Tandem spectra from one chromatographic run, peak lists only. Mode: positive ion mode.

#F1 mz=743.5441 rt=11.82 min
Product m/z | intensity [%]
:--- | :---
621.4342 | 73
525.3665 | 58
505.3479 | 73
496.3428 | 64
467.8216 | 66
467.3210 | 74
447.3022 | 63
438.2977 | 91
409.2787 | 56
380.2560 | 100

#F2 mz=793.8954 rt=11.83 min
Product m/z | intensity [%]
:--- | :---
793.8998 | 100
746.5298 | 15
746.1877 | 11
745.8586 | 21
745.5333 | 26
745.1942 | 39
744.8646 | 28
496.3450 | 19
447.2968 | 12
424.7874 | 15

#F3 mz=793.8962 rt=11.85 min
Product m/z | intensity [%]
:--- | :---
793.8982 | 100
746.5236 | 13
745.8633 | 24
745.5326 | 34
745.1958 | 46
744.8622 | 25
540.8878 | 8
540.3788 | 8
438.2976 | 10
342.7297 | 10

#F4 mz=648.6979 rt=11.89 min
Product m/z | intensity [%]
:--- | :---
648.6970 | 100
595.4065 | 16
576.4066 | 20
568.9117 | 16
518.3690 | 22
405.2469 | 18
402.2723 | 17
191.0297 | 16
176.0396 | 16
117.0936 | 16

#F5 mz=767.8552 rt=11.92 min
Product m/z | intensity [%]
:--- | :---
765.5690 | 16
765.2115 | 38
764.8787 | 19
764.5388 | 22
764.2165 | 44
745.8603 | 39
745.5289 | 42
745.1907 | 100
744.8629 | 51
255.1576 | 15

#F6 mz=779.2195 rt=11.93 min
Product m/z | intensity [%]
:--- | :---
779.2191 | 100
634.4385 | 8
547.8697 | 10
525.3599 | 8
496.3405 | 8
460.8092 | 9
460.3038 | 8
431.2890 | 9
409.2693 | 12
208.1384 | 9

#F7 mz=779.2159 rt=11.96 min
Product m/z | intensity [%]
:--- | :---
779.2202 | 100
760.2041 | 9
759.8698 | 8
496.3363 | 8
489.8324 | 7
489.3283 | 8
447.3073 | 7
438.7938 | 7
197.1174 | 8
117.0936 | 7

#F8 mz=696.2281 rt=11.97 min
Product m/z | intensity [%]
:--- | :---
696.2286 | 100
663.4720 | 41
656.5924 | 30
585.8930 | 35
431.2970 | 30
424.2847 | 36
421.5187 | 30
347.2215 | 30
117.0992 | 47
98.0668 | 31

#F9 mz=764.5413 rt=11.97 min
Product m/z | intensity [%]
:--- | :---
764.5434 | 100
745.5317 | 13
745.1971 | 42
744.8587 | 36
525.3673 | 14
495.3260 | 11
467.8158 | 13
467.3159 | 12
429.3257 | 13
409.2725 | 17

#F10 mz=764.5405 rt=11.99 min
Product m/z | intensity [%]
:--- | :---
764.5398 | 100
745.5353 | 19
745.1901 | 24
744.8499 | 10
525.8581 | 12
496.3358 | 13
467.8179 | 12
438.2945 | 16
409.2715 | 16
389.2648 | 12

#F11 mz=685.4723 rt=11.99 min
Product m/z | intensity [%]
:--- | :---
685.4755 | 100
651.4614 | 21
649.4858 | 23
541.8654 | 23
526.8553 | 19
475.3297 | 28
468.8016 | 29
401.9390 | 20
324.7301 | 20
158.9655 | 19

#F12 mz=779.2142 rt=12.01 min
Product m/z | intensity [%]
:--- | :---
779.2131 | 100
525.3651 | 5
496.8346 | 5
460.8067 | 4
447.3037 | 4
438.7972 | 4
438.2911 | 6
402.2704 | 4
380.2513 | 5
215.1462 | 8

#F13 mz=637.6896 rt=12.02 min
Product m/z | intensity [%]
:--- | :---
637.6852 | 100
634.1762 | 16
555.3917 | 17
554.8938 | 21
417.7762 | 16
410.7578 | 17
377.2553 | 20
201.1441 | 20
99.0848 | 17
90.9780 | 27

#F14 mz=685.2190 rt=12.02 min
Product m/z | intensity [%]
:--- | :---
685.2248 | 100
667.4392 | 27
639.6549 | 26
591.9085 | 22
555.8833 | 22
525.3459 | 35
419.2723 | 25
373.2448 | 31
157.1231 | 21
117.0921 | 28

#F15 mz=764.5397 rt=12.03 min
Product m/z | intensity [%]
:--- | :---
764.5368 | 100
744.8513 | 5
621.4285 | 6
612.4319 | 5
563.3825 | 5
525.8640 | 6
496.3369 | 7
438.2985 | 7
409.2679 | 6
389.2566 | 7

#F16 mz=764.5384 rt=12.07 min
Product m/z | intensity [%]
:--- | :---
764.5386 | 100
745.5152 | 5
525.3558 | 5
505.3434 | 5
467.3201 | 7
447.3056 | 5
438.2927 | 7
389.2596 | 7
380.7482 | 4
380.2545 | 6

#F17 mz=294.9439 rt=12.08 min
Product m/z | intensity [%]
:--- | :---
254.2898 | 23
231.9511 | 18
211.9464 | 20
158.9669 | 16
157.1080 | 15
135.9730 | 19
133.9774 | 18
119.9578 | 20
117.9614 | 79
115.9656 | 100

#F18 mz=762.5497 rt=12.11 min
Product m/z | intensity [%]
:--- | :---
737.5182 | 42
583.4009 | 50
525.3588 | 67
505.3452 | 48
496.3359 | 48
467.8178 | 51
467.3186 | 39
447.2975 | 58
438.2917 | 100
409.2734 | 77

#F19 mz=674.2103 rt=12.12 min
Product m/z | intensity [%]
:--- | :---
674.2112 | 100
671.2149 | 25
664.4761 | 16
572.3879 | 15
533.3560 | 16
503.9865 | 16
482.3226 | 19
455.3045 | 16
397.2601 | 16
140.0410 | 18

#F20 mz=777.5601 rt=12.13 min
Product m/z | intensity [%]
:--- | :---
774.5243 | 47
547.3710 | 47
525.3538 | 66
518.8574 | 48
496.3330 | 100
489.3228 | 55
460.3008 | 79
431.7845 | 49
374.2448 | 58
335.2258 | 50

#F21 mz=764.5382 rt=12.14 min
Product m/z | intensity [%]
:--- | :---
764.5391 | 100
737.5118 | 4
554.3873 | 3
525.3598 | 3
505.3431 | 5
496.3349 | 3
467.3185 | 5
447.3008 | 5
409.2717 | 5
389.2528 | 4

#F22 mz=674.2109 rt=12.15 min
Product m/z | intensity [%]
:--- | :---
674.2173 | 100
584.4194 | 14
548.3773 | 13
497.3321 | 16
490.3299 | 14
447.3051 | 14
352.7233 | 14
331.3138 | 11
301.1804 | 14
157.1328 | 10

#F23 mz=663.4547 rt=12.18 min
Product m/z | intensity [%]
:--- | :---
663.4542 | 100
527.0281 | 22
519.3525 | 20
490.3174 | 25
489.3242 | 34
467.3072 | 26
453.3044 | 21
410.2682 | 23
403.2655 | 20
373.2424 | 20

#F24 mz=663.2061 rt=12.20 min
Product m/z | intensity [%]
:--- | :---
663.2057 | 100
661.4633 | 22
659.2446 | 19
589.9043 | 19
532.7022 | 22
468.3390 | 22
439.2907 | 29
421.2465 | 20
373.7415 | 20
367.9150 | 19

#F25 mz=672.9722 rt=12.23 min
Product m/z | intensity [%]
:--- | :---
641.4440 | 75
554.3845 | 68
512.3369 | 70
496.9376 | 76
453.2774 | 75
447.3076 | 72
409.2667 | 95
395.7709 | 100
255.0539 | 86
173.1000 | 69

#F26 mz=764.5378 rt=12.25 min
Product m/z | intensity [%]
:--- | :---
764.5395 | 100
554.3824 | 4
496.3321 | 4
467.3149 | 3
447.3024 | 3
438.2931 | 6
409.2744 | 5
389.2566 | 3
380.2543 | 4
351.2325 | 4

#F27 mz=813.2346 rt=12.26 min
Product m/z | intensity [%]
:--- | :---
813.2338 | 100
767.5250 | 12
765.1996 | 17
764.8710 | 32
764.5393 | 53
764.2015 | 28
759.9415 | 11
627.9295 | 15
506.3484 | 12
380.2548 | 10

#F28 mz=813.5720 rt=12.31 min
Product m/z | intensity [%]
:--- | :---
813.5649 | 75
765.2073 | 69
764.8758 | 56
764.5380 | 100
764.2086 | 93
656.4572 | 38
497.7088 | 37
453.2973 | 37
438.2990 | 37
179.1190 | 36

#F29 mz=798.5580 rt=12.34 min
Product m/z | intensity [%]
:--- | :---
798.5580 | 100
792.9041 | 14
779.8758 | 13
772.4653 | 16
605.9231 | 14
522.6099 | 13
460.3066 | 15
373.2380 | 18
228.8233 | 16
87.0467 | 15

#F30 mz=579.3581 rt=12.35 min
Product m/z | intensity [%]
:--- | :---
579.3601 | 100
467.8140 | 13
327.2388 | 21
325.2301 | 12
313.0528 | 11
255.0572 | 14
251.0756 | 12
233.0740 | 13
155.0365 | 11
107.9727 | 13

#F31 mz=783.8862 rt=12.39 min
Product m/z | intensity [%]
:--- | :---
783.8849 | 100
764.2072 | 9
737.5039 | 8
679.4631 | 8
563.3890 | 8
554.3688 | 14
525.8718 | 8
496.3236 | 10
467.8194 | 8
329.2039 | 7

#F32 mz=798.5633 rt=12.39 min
Product m/z | intensity [%]
:--- | :---
798.5618 | 100
759.2617 | 7
742.0478 | 7
547.3573 | 10
525.8489 | 9
518.8515 | 10
504.5895 | 8
460.3090 | 9
223.8200 | 8
197.0930 | 7

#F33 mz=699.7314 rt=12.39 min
Product m/z | intensity [%]
:--- | :---
699.7261 | 100
695.4509 | 22
652.4478 | 22
577.3895 | 39
511.3317 | 26
460.8060 | 27
454.9739 | 21
395.2545 | 23
295.2105 | 35
158.9672 | 21

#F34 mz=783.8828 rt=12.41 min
Product m/z | intensity [%]
:--- | :---
783.8847 | 100
612.4316 | 12
583.4009 | 12
554.3809 | 13
438.2897 | 12
408.7682 | 12
380.2473 | 12
371.2456 | 11
244.1674 | 17
117.0939 | 11

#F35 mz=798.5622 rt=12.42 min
Product m/z | intensity [%]
:--- | :---
798.5616 | 100
665.4291 | 11
641.4550 | 13
596.4030 | 9
518.3469 | 17
517.3459 | 16
467.3176 | 15
439.2855 | 9
402.7790 | 9
301.1969 | 9

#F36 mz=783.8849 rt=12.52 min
Product m/z | intensity [%]
:--- | :---
783.8840 | 100
679.4681 | 5
622.4318 | 4
554.3751 | 7
525.3540 | 4
496.3329 | 7
438.2945 | 6
409.2690 | 14
389.2586 | 4
313.2012 | 4

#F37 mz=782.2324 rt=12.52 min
Product m/z | intensity [%]
:--- | :---
699.4869 | 58
641.9420 | 100
641.4342 | 56
438.2932 | 69
409.2677 | 94
400.2701 | 58
380.2492 | 86
342.2304 | 56
186.1270 | 52
117.0920 | 70

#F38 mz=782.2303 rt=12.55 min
Product m/z | intensity [%]
:--- | :---
583.4023 | 33
554.8702 | 43
554.3849 | 44
525.3543 | 35
496.3327 | 100
467.8146 | 50
438.3001 | 59
409.2765 | 45
389.2545 | 62
244.1735 | 32

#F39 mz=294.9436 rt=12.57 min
Product m/z | intensity [%]
:--- | :---
254.9808 | 14
229.9634 | 13
211.9507 | 18
158.9657 | 35
135.9702 | 22
133.9766 | 16
119.9554 | 27
118.9690 | 16
117.9621 | 30
115.9648 | 100

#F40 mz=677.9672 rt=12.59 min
Product m/z | intensity [%]
:--- | :---
677.9702 | 100
674.6972 | 19
563.3818 | 17
504.3205 | 17
493.6898 | 17
493.3376 | 17
490.8273 | 25
454.3037 | 17
409.7787 | 27
409.2764 | 21

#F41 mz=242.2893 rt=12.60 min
Product m/z | intensity [%]
:--- | :---
242.2894 | 59
233.0223 | 10
186.2231 | 14
184.2081 | 29
143.1659 | 14
142.1621 | 100
128.1452 | 17
127.9644 | 10
100.1134 | 19
86.1088 | 11

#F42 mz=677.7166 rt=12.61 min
Product m/z | intensity [%]
:--- | :---
677.7177 | 100
664.4413 | 21
628.2010 | 19
584.3940 | 26
562.8723 | 23
555.3700 | 29
517.3451 | 19
482.3332 | 18
424.2830 | 31
411.2765 | 27

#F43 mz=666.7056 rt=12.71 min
Product m/z | intensity [%]
:--- | :---
666.7087 | 100
584.3913 | 57
575.3637 | 23
562.3815 | 22
556.3773 | 23
525.8551 | 22
525.3668 | 27
447.2900 | 29
402.2607 | 29
158.9720 | 22

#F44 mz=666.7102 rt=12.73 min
Product m/z | intensity [%]
:--- | :---
666.7114 | 100
620.4273 | 23
612.4117 | 18
496.3348 | 24
440.2948 | 19
432.2807 | 21
361.2301 | 19
357.2211 | 26
350.7207 | 21
163.1221 | 20

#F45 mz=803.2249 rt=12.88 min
Product m/z | intensity [%]
:--- | :---
803.2306 | 100
679.4708 | 10
611.4076 | 11
525.3569 | 13
496.3366 | 13
447.3022 | 10
409.2690 | 15
380.2505 | 11
313.2019 | 9
186.1286 | 9

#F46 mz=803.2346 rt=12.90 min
Product m/z | intensity [%]
:--- | :---
803.2318 | 100
621.4411 | 11
612.4144 | 14
525.3535 | 13
505.3493 | 14
496.3401 | 10
438.2976 | 10
380.7543 | 14
380.2514 | 18
371.2404 | 11

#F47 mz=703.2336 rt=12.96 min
Product m/z | intensity [%]
:--- | :---
703.2411 | 100
633.7429 | 26
633.3976 | 24
512.3342 | 34
438.7645 | 28
421.2752 | 29
387.9077 | 26
268.0282 | 24
228.8198 | 25
177.1155 | 24

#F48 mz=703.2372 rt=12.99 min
Product m/z | intensity [%]
:--- | :---
703.2308 | 100
657.4371 | 21
629.4414 | 13
584.3870 | 21
526.3466 | 16
497.3424 | 16
496.3321 | 14
483.3066 | 14
396.7476 | 15
301.2003 | 13

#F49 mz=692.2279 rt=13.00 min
Product m/z | intensity [%]
:--- | :---
692.2234 | 100
641.9433 | 28
554.3808 | 29
503.6863 | 27
446.2961 | 26
424.7819 | 25
396.9494 | 24
359.7234 | 23
350.2172 | 23
108.0881 | 29

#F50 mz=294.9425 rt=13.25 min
Product m/z | intensity [%]
:--- | :---
247.9706 | 14
229.9643 | 15
211.9494 | 14
135.9716 | 18
133.9786 | 24
130.9589 | 13
119.9572 | 30
119.9244 | 14
117.9614 | 64
115.9648 | 100

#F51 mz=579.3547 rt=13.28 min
Product m/z | intensity [%]
:--- | :---
579.3568 | 100
552.3557 | 11
499.1766 | 10
327.2269 | 11
276.1239 | 13
241.0836 | 12
184.9846 | 12
162.9136 | 13
155.0311 | 11
123.9747 | 13

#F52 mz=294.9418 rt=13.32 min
Product m/z | intensity [%]
:--- | :---
293.2266 | 13
229.9714 | 9
229.9514 | 20
211.9474 | 13
199.0842 | 10
158.9666 | 22
133.9749 | 16
117.9596 | 62
116.9731 | 13
115.9652 | 100

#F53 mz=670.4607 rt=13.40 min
Product m/z | intensity [%]
:--- | :---
670.4665 | 100
667.4101 | 91
483.3370 | 43
453.8030 | 44
367.9023 | 42
351.2415 | 43
343.2325 | 41
310.2269 | 43
197.9865 | 39
150.1006 | 41

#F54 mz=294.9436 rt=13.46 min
Product m/z | intensity [%]
:--- | :---
229.9583 | 12
229.0785 | 12
211.9463 | 11
172.1009 | 13
158.9689 | 20
119.9539 | 19
118.9611 | 11
117.9607 | 52
115.9646 | 100
90.9814 | 10

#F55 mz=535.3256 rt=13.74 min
Product m/z | intensity [%]
:--- | :---
535.3254 | 100
532.2023 | 11
429.0190 | 12
401.1276 | 12
354.8074 | 11
338.0434 | 10
286.9504 | 10
273.1059 | 12
187.0210 | 11
179.1028 | 10

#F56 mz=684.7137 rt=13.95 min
Product m/z | intensity [%]
:--- | :---
684.7139 | 100
681.4122 | 11
672.7426 | 11
619.3793 | 11
524.3489 | 13
467.3128 | 15
417.7670 | 13
374.2461 | 11
343.8770 | 23
307.0381 | 11

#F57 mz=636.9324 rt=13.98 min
Product m/z | intensity [%]
:--- | :---
636.9297 | 100
634.4211 | 18
546.3666 | 19
467.3128 | 29
438.2820 | 20
400.2588 | 22
385.1046 | 18
301.1931 | 21
163.0007 | 23
158.9617 | 28

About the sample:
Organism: Mus musculus
Instrument: maXis
Time: day after treatment: d14
Method: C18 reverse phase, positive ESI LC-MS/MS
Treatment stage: Post-treatment
Material: feces
Treatment: drinking water only (control)
Accession: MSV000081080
